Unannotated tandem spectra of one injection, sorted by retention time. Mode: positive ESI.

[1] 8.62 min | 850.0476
mz:850.0466 int:39
mz:810.0032 int:8
mz:809.0052 int:21
mz:807.9999 int:100
mz:807.9040 int:4
mz:807.8458 int:3
mz:784.1756 int:3
mz:694.0048 int:5
mz:675.9730 int:16
mz:655.9738 int:5
mz:654.6085 int:4
mz:563.9644 int:5
mz:543.9598 int:6
mz:505.7005 int:3
mz:499.8971 int:4
mz:471.9566 int:4
mz:436.9352 int:4
mz:346.9781 int:3
mz:335.9342 int:3
mz:299.9287 int:6
mz:143.8825 int:4
mz:116.9583 int:3

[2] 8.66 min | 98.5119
mz:97.0084 int:69
mz:96.0095 int:80
mz:88.0059 int:30
mz:87.0049 int:100
mz:86.0057 int:55

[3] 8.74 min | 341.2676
mz:341.2681 int:100
mz:339.2825 int:9
mz:320.8294 int:11
mz:301.1983 int:9
mz:297.2332 int:11
mz:284.2011 int:12
mz:263.2115 int:6
mz:240.9145 int:5
mz:214.9094 int:8
mz:205.1041 int:9
mz:196.0832 int:10
mz:163.0736 int:7
mz:139.9859 int:10
mz:132.9781 int:10

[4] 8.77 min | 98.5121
mz:96.0090 int:100
mz:90.9350 int:13
mz:87.0013 int:72
mz:78.0006 int:36

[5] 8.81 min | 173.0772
mz:173.0782 int:100
mz:154.9658 int:6
mz:153.9613 int:8
mz:149.9417 int:19
mz:148.9844 int:5
mz:137.0950 int:5
mz:118.9667 int:6
mz:118.9522 int:7
mz:108.9955 int:6
mz:92.9633 int:5

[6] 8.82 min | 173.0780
mz:173.0804 int:100
mz:167.9498 int:6
mz:154.9605 int:4
mz:149.9380 int:12
mz:139.9408 int:5
mz:132.8871 int:4
mz:131.9288 int:5

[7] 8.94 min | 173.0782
mz:173.0773 int:100
mz:167.9492 int:9
mz:157.1188 int:4
mz:155.9534 int:5
mz:151.9416 int:6
mz:150.0180 int:5
mz:149.9372 int:12
mz:147.1095 int:5
mz:132.9896 int:4
mz:131.9535 int:8
mz:131.9320 int:5
mz:130.9346 int:6
mz:130.0579 int:7
mz:123.9880 int:5
mz:111.9788 int:5
mz:110.0700 int:4

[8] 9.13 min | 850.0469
mz:850.0478 int:21
mz:809.9949 int:8
mz:808.9995 int:16
mz:807.9999 int:100
mz:693.9997 int:4
mz:676.9727 int:3
mz:675.9735 int:9
mz:563.9719 int:6
mz:543.9551 int:3
mz:460.0538 int:3
mz:451.9363 int:6
mz:433.9426 int:4
mz:431.9540 int:4
mz:405.4956 int:3
mz:319.9250 int:4
mz:175.9899 int:5

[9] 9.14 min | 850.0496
mz:850.0426 int:17
mz:813.0509 int:4
mz:809.5668 int:3
mz:808.9904 int:14
mz:807.9968 int:100
mz:772.3976 int:3
mz:767.2126 int:3
mz:675.9704 int:14
mz:543.9697 int:6
mz:460.9976 int:5
mz:431.9323 int:6
mz:411.9377 int:6
mz:385.2715 int:4
mz:359.9518 int:3
mz:319.9353 int:6
mz:299.9312 int:5
mz:291.9387 int:4
mz:281.0843 int:4
mz:247.9251 int:4
mz:245.9375 int:3
mz:237.9465 int:4
mz:210.9103 int:3

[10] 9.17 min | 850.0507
mz:850.0527 int:68
mz:847.5630 int:3
mz:826.0041 int:3
mz:810.0104 int:8
mz:809.0112 int:24
mz:808.0026 int:100
mz:785.3913 int:3
mz:721.4815 int:4
mz:710.6087 int:3
mz:707.4355 int:4
mz:695.9946 int:4
mz:693.9793 int:8
mz:676.9896 int:4
mz:676.0870 int:3
mz:675.9862 int:14
mz:655.9786 int:3
mz:543.9703 int:7
mz:461.9989 int:4
mz:434.7445 int:4
mz:319.9380 int:5
mz:263.1501 int:3
mz:212.9223 int:4

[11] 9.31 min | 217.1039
mz:217.1030 int:100
mz:212.0038 int:3
mz:195.0117 int:7
mz:192.9673 int:5
mz:176.9525 int:12
mz:169.9503 int:4
mz:163.1171 int:6
mz:157.0996 int:4
mz:151.9346 int:3
mz:150.9670 int:4
mz:133.9269 int:8
mz:133.9014 int:5
mz:98.9552 int:3

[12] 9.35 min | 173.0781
mz:173.0787 int:100
mz:167.9575 int:10
mz:163.9709 int:8
mz:157.9809 int:14
mz:149.9367 int:4
mz:137.9234 int:9
mz:115.9689 int:10
mz:113.9391 int:7

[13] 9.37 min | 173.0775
mz:173.0792 int:100
mz:167.9501 int:7
mz:153.9631 int:10
mz:152.9634 int:5
mz:149.9593 int:12
mz:149.9408 int:23
mz:149.1003 int:8
mz:131.9308 int:34
mz:117.0503 int:10
mz:115.0800 int:15
mz:96.9503 int:18
mz:90.9492 int:15
mz:89.9053 int:10

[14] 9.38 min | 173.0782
mz:173.0775 int:100
mz:169.9458 int:6
mz:166.9635 int:5
mz:155.8819 int:7
mz:154.9643 int:7
mz:154.0454 int:6
mz:153.9527 int:4
mz:150.9491 int:3
mz:149.9412 int:12
mz:149.9160 int:4
mz:148.9419 int:3
mz:140.9554 int:4
mz:133.9293 int:12
mz:132.9555 int:4
mz:132.8943 int:6
mz:131.9297 int:12
mz:129.0293 int:4
mz:125.9622 int:4
mz:114.0793 int:4
mz:102.0548 int:5
mz:92.9492 int:5

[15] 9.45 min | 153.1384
mz:153.1397 int:100
mz:150.0278 int:11
mz:136.9300 int:7
mz:133.9304 int:9
mz:131.9511 int:4
mz:98.0596 int:9

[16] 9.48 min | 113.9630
mz:113.9635 int:100
mz:110.0153 int:10
mz:93.9444 int:15
mz:90.9494 int:15
mz:89.9499 int:10

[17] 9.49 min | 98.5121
mz:97.0101 int:85
mz:96.0072 int:100
mz:95.0131 int:51
mz:88.0040 int:47
mz:87.0047 int:62
mz:82.9956 int:42

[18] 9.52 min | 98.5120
mz:96.0091 int:72
mz:92.9466 int:20
mz:88.0034 int:100
mz:87.0027 int:78

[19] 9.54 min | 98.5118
mz:96.0092 int:100
mz:88.0025 int:14
mz:87.0057 int:19

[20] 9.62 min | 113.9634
mz:113.9624 int:100
mz:111.0220 int:19
mz:103.0141 int:22
mz:90.9471 int:47
mz:84.9391 int:9

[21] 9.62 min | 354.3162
mz:352.2462 int:26
mz:336.0629 int:45
mz:331.2953 int:100
mz:331.2163 int:62
mz:330.3625 int:71
mz:313.2916 int:79
mz:289.8674 int:55
mz:261.8654 int:64
mz:242.0563 int:64
mz:230.1011 int:71
mz:205.1590 int:43
mz:197.0781 int:57
mz:169.0804 int:62
mz:150.9822 int:29
mz:147.0807 int:45
mz:127.0912 int:40
mz:126.1325 int:36
mz:121.0320 int:64
mz:95.0170 int:62
mz:93.0240 int:48
mz:75.0267 int:55

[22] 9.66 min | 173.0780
mz:173.0779 int:100
mz:153.9604 int:4
mz:151.9373 int:9
mz:150.9717 int:12
mz:141.9604 int:6
mz:137.9655 int:12
mz:133.9683 int:5
mz:132.9607 int:15
mz:131.9572 int:5

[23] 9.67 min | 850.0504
mz:850.0463 int:22
mz:810.0094 int:5
mz:809.0087 int:12
mz:808.0009 int:100
mz:807.9161 int:6
mz:675.9957 int:8
mz:227.9263 int:3

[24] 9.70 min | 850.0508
mz:850.0542 int:43
mz:829.3289 int:4
mz:809.0054 int:25
mz:808.0013 int:100
mz:807.8944 int:3
mz:675.9894 int:7
mz:655.9537 int:3
mz:563.9633 int:8
mz:543.9511 int:4
mz:523.9374 int:4
mz:498.9612 int:3
mz:468.8913 int:4
mz:418.7507 int:3
mz:411.9303 int:4
mz:353.2613 int:4
mz:345.0238 int:5
mz:338.9963 int:3
mz:321.9246 int:3
mz:247.9425 int:4
mz:245.9368 int:4
mz:234.9637 int:7
mz:173.9925 int:4

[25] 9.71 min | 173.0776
mz:173.0784 int:100
mz:167.9477 int:6
mz:154.9659 int:5
mz:154.0878 int:9
mz:153.9578 int:8
mz:132.9539 int:9
mz:129.0994 int:9
mz:120.9712 int:9

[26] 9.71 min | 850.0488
mz:850.0461 int:25
mz:809.0028 int:9
mz:808.0022 int:100
mz:675.9776 int:7
mz:666.4999 int:4
mz:563.9786 int:4
mz:543.9652 int:7
mz:471.9572 int:4
mz:466.8606 int:5
mz:430.8344 int:4
mz:357.9561 int:3
mz:338.9352 int:4
mz:319.9383 int:4
mz:248.9140 int:4
mz:215.7768 int:4

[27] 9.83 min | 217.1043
mz:217.1035 int:100
mz:180.1399 int:6
mz:175.9875 int:10
mz:175.9455 int:7
mz:169.9470 int:4
mz:157.1530 int:6
mz:151.9412 int:13
mz:147.9929 int:8
mz:135.9243 int:5
mz:134.8845 int:9
mz:123.0804 int:5
mz:119.9852 int:7
mz:99.0836 int:10
mz:80.9481 int:6

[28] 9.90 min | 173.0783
mz:173.0781 int:100
mz:155.9743 int:9
mz:153.9563 int:9
mz:133.9308 int:7
mz:132.9464 int:6
mz:131.9276 int:9
mz:128.1053 int:9
mz:110.9749 int:11
mz:102.9462 int:7
mz:90.9044 int:11

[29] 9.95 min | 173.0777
mz:173.0792 int:100
mz:156.9749 int:10
mz:155.9758 int:8
mz:154.9413 int:5
mz:151.9546 int:7
mz:148.9774 int:9
mz:135.9671 int:12
mz:130.9316 int:12

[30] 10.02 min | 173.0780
mz:173.0789 int:100
mz:155.9725 int:19
mz:149.9602 int:8
mz:148.9399 int:9
mz:133.9291 int:7
mz:132.9593 int:7
mz:131.9307 int:15
mz:130.0806 int:4
mz:116.9270 int:6
mz:97.9929 int:9

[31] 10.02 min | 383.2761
mz:383.2727 int:100
mz:379.7716 int:6
mz:372.8898 int:8
mz:363.1425 int:6
mz:312.0984 int:22
mz:299.0441 int:11
mz:293.1666 int:9
mz:282.2848 int:12
mz:258.0578 int:10
mz:136.9313 int:9

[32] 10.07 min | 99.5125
mz:97.9955 int:16
mz:97.0095 int:41
mz:96.0097 int:87
mz:92.9450 int:21
mz:88.0058 int:47
mz:87.0056 int:100
mz:79.9800 int:15

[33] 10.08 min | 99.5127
mz:97.0290 int:49
mz:97.0104 int:100
mz:96.0112 int:22
mz:88.0064 int:31
mz:87.0042 int:21
mz:79.0009 int:17

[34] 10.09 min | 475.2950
mz:475.2940 int:43
mz:473.3056 int:9
mz:420.2509 int:12
mz:419.2347 int:46
mz:406.7222 int:7
mz:391.3476 int:9
mz:373.7962 int:9
mz:364.1735 int:20
mz:363.1724 int:100
mz:356.0253 int:8
mz:307.1060 int:67
mz:303.0557 int:11
mz:270.8255 int:8
mz:264.9471 int:8
mz:251.0449 int:68
mz:237.0176 int:11
mz:220.9395 int:9
mz:196.9278 int:11
mz:175.1373 int:11
mz:162.9091 int:13
mz:117.9602 int:8
mz:85.1010 int:11

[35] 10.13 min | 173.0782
mz:173.0777 int:100
mz:167.9508 int:9
mz:155.9743 int:8
mz:154.9687 int:14
mz:151.9626 int:9
mz:151.9404 int:9
mz:150.8956 int:5
mz:150.1107 int:5
mz:149.9353 int:28
mz:148.9787 int:6
mz:133.9295 int:8
mz:131.9284 int:9
mz:126.9595 int:11
mz:126.9429 int:8
mz:112.9511 int:7

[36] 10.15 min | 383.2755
mz:381.3078 int:86
mz:360.9971 int:79
mz:360.8020 int:61
mz:358.8830 int:75
mz:235.2045 int:89
mz:220.8441 int:64
mz:190.0025 int:71
mz:162.9012 int:96
mz:153.9411 int:100

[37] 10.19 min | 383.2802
mz:383.2764 int:100
mz:342.0479 int:16
mz:330.7758 int:12
mz:315.9319 int:8
mz:303.8216 int:11
mz:290.0635 int:5
mz:263.0515 int:14
mz:207.8927 int:11
mz:189.8787 int:9
mz:173.1333 int:8
mz:116.9928 int:11

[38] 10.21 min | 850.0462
mz:850.0491 int:37
mz:809.0071 int:12
mz:808.0944 int:3
mz:808.0005 int:100
mz:767.5642 int:3
mz:695.9763 int:3
mz:675.9715 int:4
mz:655.9526 int:4
mz:575.0578 int:5
mz:565.9725 int:4
mz:545.8977 int:3
mz:543.9614 int:4
mz:511.7571 int:3
mz:431.9430 int:4
mz:396.0266 int:4
mz:348.9713 int:4
mz:246.9228 int:3
mz:185.9556 int:4
mz:89.0571 int:4

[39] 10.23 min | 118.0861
mz:118.0840 int:100
mz:107.0193 int:10
mz:104.9386 int:7
mz:102.9431 int:8
mz:94.9437 int:15
mz:85.9472 int:10

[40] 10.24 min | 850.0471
mz:850.0476 int:42
mz:847.7740 int:5
mz:810.0242 int:5
mz:808.9987 int:18
mz:807.9996 int:100
mz:806.9459 int:5
mz:771.8575 int:4
mz:706.2075 int:5
mz:676.9792 int:5
mz:675.9786 int:7
mz:655.9824 int:4
mz:605.8831 int:4
mz:543.9624 int:5
mz:471.9529 int:4
mz:416.9889 int:4
mz:339.9338 int:5
mz:337.9555 int:4
mz:300.2602 int:5
mz:254.9488 int:3
mz:248.9221 int:4
mz:159.0188 int:4
mz:115.9604 int:4

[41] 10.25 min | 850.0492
mz:850.0458 int:28
mz:810.0206 int:5
mz:809.9739 int:3
mz:809.0044 int:14
mz:808.0007 int:100
mz:807.7598 int:3
mz:795.0904 int:3
mz:693.9925 int:4
mz:675.9819 int:5
mz:568.9526 int:4
mz:563.9783 int:4
mz:299.2549 int:4
mz:246.9204 int:3
mz:236.9615 int:5
mz:208.9376 int:4
mz:153.9880 int:3
mz:106.9650 int:3

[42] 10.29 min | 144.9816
mz:144.9826 int:72
mz:135.9695 int:9
mz:128.0915 int:8
mz:126.0550 int:5
mz:123.9669 int:15
mz:121.9657 int:100
mz:117.9783 int:11
mz:117.9612 int:7
mz:116.9711 int:11
mz:115.0552 int:10
mz:103.9599 int:7
mz:102.9483 int:7
mz:100.9648 int:7

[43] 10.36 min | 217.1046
mz:217.1045 int:100
mz:208.9910 int:10
mz:195.9909 int:5
mz:174.9552 int:6
mz:169.9459 int:4
mz:153.9357 int:8
mz:150.1044 int:10
mz:133.9274 int:6
mz:133.0994 int:7
mz:128.0700 int:7
mz:80.9503 int:6

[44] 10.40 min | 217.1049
mz:217.1053 int:100
mz:194.0313 int:7
mz:181.0701 int:11
mz:174.9576 int:7
mz:169.9554 int:7
mz:153.9364 int:10
mz:151.9365 int:11
mz:136.9327 int:6
mz:133.9298 int:5
mz:98.9758 int:7

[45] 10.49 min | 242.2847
mz:242.2856 int:100
mz:222.8797 int:9
mz:218.8609 int:5
mz:188.0134 int:13
mz:158.9497 int:7
mz:142.1579 int:10
mz:141.9870 int:11
mz:118.9411 int:5

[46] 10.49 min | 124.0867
mz:124.1212 int:13
mz:124.0859 int:100
mz:124.0427 int:18
mz:122.9601 int:5

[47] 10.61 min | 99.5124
mz:97.0105 int:100
mz:96.8617 int:9
mz:96.0087 int:21
mz:88.0039 int:38
mz:87.0034 int:52

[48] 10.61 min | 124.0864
mz:124.0869 int:100
mz:121.9643 int:11

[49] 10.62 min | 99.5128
mz:97.0098 int:91
mz:96.0108 int:100
mz:92.9476 int:37
mz:88.0037 int:43
mz:87.0074 int:68
mz:74.9372 int:23

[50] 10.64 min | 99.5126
mz:98.0078 int:100
mz:97.0029 int:34
mz:93.0583 int:30
mz:92.9496 int:21
mz:91.9559 int:18
mz:87.0020 int:25
mz:76.9306 int:19

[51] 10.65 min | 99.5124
mz:97.0088 int:100
mz:96.0089 int:8
mz:88.9990 int:28
mz:88.0041 int:13
mz:86.9938 int:19
mz:83.9969 int:14
mz:74.9357 int:24

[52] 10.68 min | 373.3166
mz:373.3127 int:100
mz:371.4278 int:18
mz:371.2817 int:7
mz:371.1077 int:6
mz:359.7965 int:10
mz:356.0669 int:6
mz:355.0816 int:8
mz:337.0187 int:10
mz:331.7994 int:8
mz:331.2175 int:5
mz:320.8316 int:7
mz:313.2847 int:6
mz:312.8024 int:6
mz:269.2680 int:7
mz:268.2650 int:14
mz:261.9295 int:8
mz:207.1734 int:10
mz:122.0062 int:5
mz:121.0317 int:6
mz:109.0427 int:10
mz:103.0196 int:9
mz:77.0057 int:7

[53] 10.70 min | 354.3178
mz:354.3186 int:100
mz:352.1884 int:8
mz:349.3088 int:10
mz:331.3071 int:64
mz:313.8745 int:7
mz:313.7011 int:7
mz:313.1473 int:11
mz:310.3135 int:7
mz:298.9171 int:11
mz:298.1304 int:11
mz:288.8232 int:10
mz:275.1373 int:14
mz:232.2150 int:12
mz:231.1448 int:7
mz:230.1393 int:16
mz:212.8647 int:7
mz:186.9982 int:7
mz:169.1977 int:8
mz:164.9810 int:11
mz:123.1167 int:9
mz:117.0726 int:19
mz:76.0126 int:7

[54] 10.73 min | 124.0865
mz:124.0857 int:100
mz:115.9647 int:9

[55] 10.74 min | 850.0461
mz:850.0514 int:31
mz:847.6595 int:4
mz:810.0110 int:10
mz:808.9861 int:7
mz:808.9265 int:3
mz:808.0038 int:100
mz:693.9845 int:4
mz:675.9860 int:11
mz:667.0881 int:3
mz:655.9750 int:4
mz:563.9731 int:7
mz:543.9617 int:3
mz:523.9399 int:4
mz:431.9483 int:4
mz:411.9492 int:8
mz:346.9716 int:4
mz:340.9210 int:5
mz:337.9447 int:4
mz:305.2080 int:3
mz:273.1398 int:4
mz:184.0698 int:4
mz:87.0474 int:5

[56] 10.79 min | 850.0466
mz:850.0479 int:35
mz:847.5936 int:4
mz:846.5859 int:3
mz:846.5333 int:4
mz:826.2442 int:4
mz:810.0166 int:3
mz:809.0048 int:30
mz:808.0035 int:100
mz:807.9298 int:9
mz:686.5212 int:3
mz:676.9973 int:4
mz:675.9717 int:12
mz:584.9778 int:3
mz:563.9633 int:6
mz:543.9610 int:6
mz:483.0215 int:3
mz:357.9446 int:3
mz:319.9318 int:4
mz:300.2478 int:4
mz:245.9379 int:5
mz:234.9700 int:4
mz:192.9464 int:4

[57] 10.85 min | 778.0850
mz:775.5952 int:8
mz:775.0284 int:17
mz:747.4459 int:10
mz:736.0532 int:17
mz:694.9860 int:17
mz:693.9891 int:100
mz:676.9556 int:9
mz:612.7670 int:8
mz:581.6871 int:8
mz:577.3526 int:10
mz:561.9700 int:21
mz:502.6716 int:9
mz:469.2426 int:9
mz:459.0807 int:9
mz:449.9535 int:15
mz:408.2178 int:8
mz:368.9124 int:9
mz:277.9368 int:10
mz:245.9338 int:9
mz:227.1325 int:10
mz:204.0869 int:12
mz:171.0095 int:8

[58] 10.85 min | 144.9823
mz:144.9807 int:78
mz:139.0339 int:10
mz:135.9734 int:5
mz:131.9632 int:17
mz:127.9584 int:7
mz:121.9664 int:100

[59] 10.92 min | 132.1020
mz:132.1031 int:100
mz:121.0227 int:33
mz:120.0264 int:34
mz:118.0229 int:6
mz:116.9723 int:9
mz:112.0178 int:16
mz:111.0209 int:54
mz:110.9485 int:5
mz:110.0170 int:11
mz:107.0081 int:5
mz:106.0167 int:22
mz:100.9160 int:5
mz:100.0126 int:9
mz:97.0091 int:16
mz:86.0949 int:38

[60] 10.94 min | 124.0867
mz:124.0870 int:100
mz:124.0433 int:9
mz:123.9634 int:24
mz:123.0831 int:12

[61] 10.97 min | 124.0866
mz:124.0856 int:100
mz:113.9635 int:10

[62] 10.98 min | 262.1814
mz:257.0312 int:67
mz:243.1360 int:58
mz:231.0715 int:67
mz:218.9786 int:100
mz:212.8823 int:82
mz:165.0931 int:61
mz:163.1803 int:79
mz:149.1275 int:85
mz:124.0828 int:58
mz:116.9711 int:49

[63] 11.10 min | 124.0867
mz:124.0876 int:100
mz:124.0557 int:12
mz:124.0396 int:7
mz:123.9637 int:7
mz:123.0791 int:12

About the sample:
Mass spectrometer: maXis
Run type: blank
Data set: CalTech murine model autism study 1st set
